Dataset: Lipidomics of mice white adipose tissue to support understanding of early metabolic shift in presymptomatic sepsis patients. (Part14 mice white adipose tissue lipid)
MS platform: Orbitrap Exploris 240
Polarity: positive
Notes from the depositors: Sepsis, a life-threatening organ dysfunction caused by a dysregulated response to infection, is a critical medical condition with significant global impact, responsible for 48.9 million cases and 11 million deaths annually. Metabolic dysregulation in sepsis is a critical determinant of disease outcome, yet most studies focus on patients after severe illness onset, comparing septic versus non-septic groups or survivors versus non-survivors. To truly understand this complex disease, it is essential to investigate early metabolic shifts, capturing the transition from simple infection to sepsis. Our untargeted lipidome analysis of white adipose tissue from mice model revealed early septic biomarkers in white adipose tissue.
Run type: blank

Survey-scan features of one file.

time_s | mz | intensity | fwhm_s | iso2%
1233 | 914.347 | 6.2e4 | 3 | -
1233 | 1071.792 | 6.1e4 | 7 | -
1233 | 607.959 | 5.2e4 | 10 | -
1233 | 499.816 | 4.9e4 | 9 | -
1233 | 408.919 | 4.7e4 | 7 | -
1234 | 809.592 | 8.4e4 | 9 | -
1234 | 285.154 | 6.0e4 | 59 | -
1234 | 855.971 | 5.9e4 | 13 | -
1234 | 700.519 | 5.6e4 | 7 | -
1234 | 807.591 | 5.6e4 | 5 | -
1234 | 631.393 | 5.4e4 | 17 | -
1234 | 529.414 | 5.3e4 | 7 | -
1234 | 549.918 | 5.2e4 | 27 | -
1235 | 682.180 | 1.1e5 | 18 | -
1235 | 701.860 | 1.1e5 | 12 | -
1235 | 439.382 | 6.5e4 | 39 | -
1235 | 205.086 | 4.8e4 | 10 | -
1235 | 798.926 | 8.6e4 | 8 | -
1235 | 701.409 | 7.9e4 | 21 | -
1235 | 508.457 | 5.2e4 | 28 | -
1235 | 652.412 | 4.8e4 | 7 | -
1236 | 817.943 | 9.0e4 | 39 | -
1236 | 611.185 | 4.8e4 | 4 | -
1237 | 837.620 | 8.5e4 | 21 | -
1237 | 624.138 | 7.9e4 | 32 | -
1237 | 719.535 | 7.7e4 | 22 | -
1237 | 734.529 | 6.6e4 | 14 | -
1237 | 728.535 | 6.2e4 | 9 | -
1237 | 675.758 | 6.2e4 | 6 | -
1237 | 812.597 | 6.0e4 | 7 | -
1237 | 726.531 | 6.0e4 | 5 | -
1237 | 474.380 | 4.9e4 | 5 | -
1237 | 849.630 | 4.8e4 | 5 | -
1237 | 279.179 | 4.7e4 | 14 | -
1237 | 755.553 | 7.0e4 | 7 | -
1237 | 775.689 | 6.8e4 | 19 | -
1237 | 760.547 | 6.6e4 | 9 | -
1237 | 846.620 | 5.8e4 | 10 | -
1237 | 769.897 | 5.6e4 | 5 | -
1237 | 321.264 | 5.3e4 | 31 | -
1238 | 818.277 | 7.2e4 | 16 | -
1238 | 972.390 | 6.8e4 | 3 | -
1238 | 850.623 | 6.4e4 | 5 | -
1238 | 953.376 | 5.8e4 | 5 | -
1238 | 873.640 | 5.2e4 | 6 | -
1238 | 249.185 | 4.8e4 | 4 | -
1239 | 793.581 | 7.8e4 | 9 | -
1239 | 759.673 | 6.9e4 | 15 | -
1239 | 965.714 | 6.4e4 | 36 | -
1239 | 895.334 | 5.6e4 | 6 | -
1239 | 745.456 | 5.6e4 | 16 | -
1239 | 485.388 | 5.1e4 | 18 | -
1239 | 861.630 | 5.0e4 | 4 | -
1239 | 801.587 | 1.2e5 | 9 | -
1239 | 1130.335 | 8.2e4 | 28 | -
1239 | 789.079 | 7.5e4 | 7 | -
1239 | 1101.315 | 6.3e4 | 34 | -
1239 | 834.615 | 6.3e4 | 17 | -
1239 | 835.619 | 5.7e4 | 7 | -
1239 | 634.876 | 5.7e4 | 11 | -
1239 | 808.593 | 5.0e4 | 5 | -
1240 | 757.557 | 8.3e4 | 30 | -
1240 | 705.519 | 6.5e4 | 31 | -
1240 | 497.424 | 6.1e4 | 43 | -
1240 | 403.353 | 5.7e4 | 35 | -
1240 | 385.179 | 5.1e4 | 19 | -
1240 | 993.742 | 6.4e4 | 36 | -
1240 | 379.917 | 5.4e4 | 13 | -
1240 | 783.575 | 4.8e4 | 8 | -
1240 | 335.125 | 4.7e4 | 11 | -
1241 | 743.546 | 1.1e5 | 13 | -
1241 | 716.520 | 9.5e4 | 26 | -
1241 | 762.561 | 8.5e4 | 34 | -
1241 | 1042.771 | 7.4e4 | 25 | -
1241 | 717.522 | 7.2e4 | 7 | -
1241 | 480.426 | 7.1e4 | 248 | -
1241 | 469.296 | 6.6e4 | 14 | -
1241 | 673.494 | 5.9e4 | 13 | -
1241 | 584.358 | 5.7e4 | 70 | -
1241 | 742.675 | 4.8e4 | 6 | -
1242 | 569.434 | 9.6e4 | 65 | -
1242 | 876.640 | 8.7e4 | 8 | -
1242 | 780.572 | 8.5e4 | 18 | -
1242 | 788.577 | 8.1e4 | 11 | -
1242 | 682.514 | 7.2e4 | 17 | -
1242 | 237.083 | 5.2e4 | 18 | -
1242 | 792.573 | 7.5e4 | 12 | -
1243 | 749.549 | 8.6e4 | 23 | -
1243 | 1129.834 | 6.0e4 | 14 | -
1243 | 568.348 | 5.6e4 | 16 | -
1243 | 748.050 | 5.1e4 | 4 | -
1243 | 718.530 | 4.8e4 | 6 | -
1244 | 767.563 | 9.3e4 | 5 | -
1244 | 674.505 | 7.4e4 | 26 | -
1244 | 890.648 | 5.2e4 | 4 | -
1244 | 806.595 | 6.6e4 | 8 | -
1244 | 585.443 | 6.3e4 | 18 | -
1244 | 794.584 | 5.5e4 | 5 | -
1244 | 508.457 | 5.1e4 | 4 | -
1244 | 573.440 | 4.9e4 | 18 | -
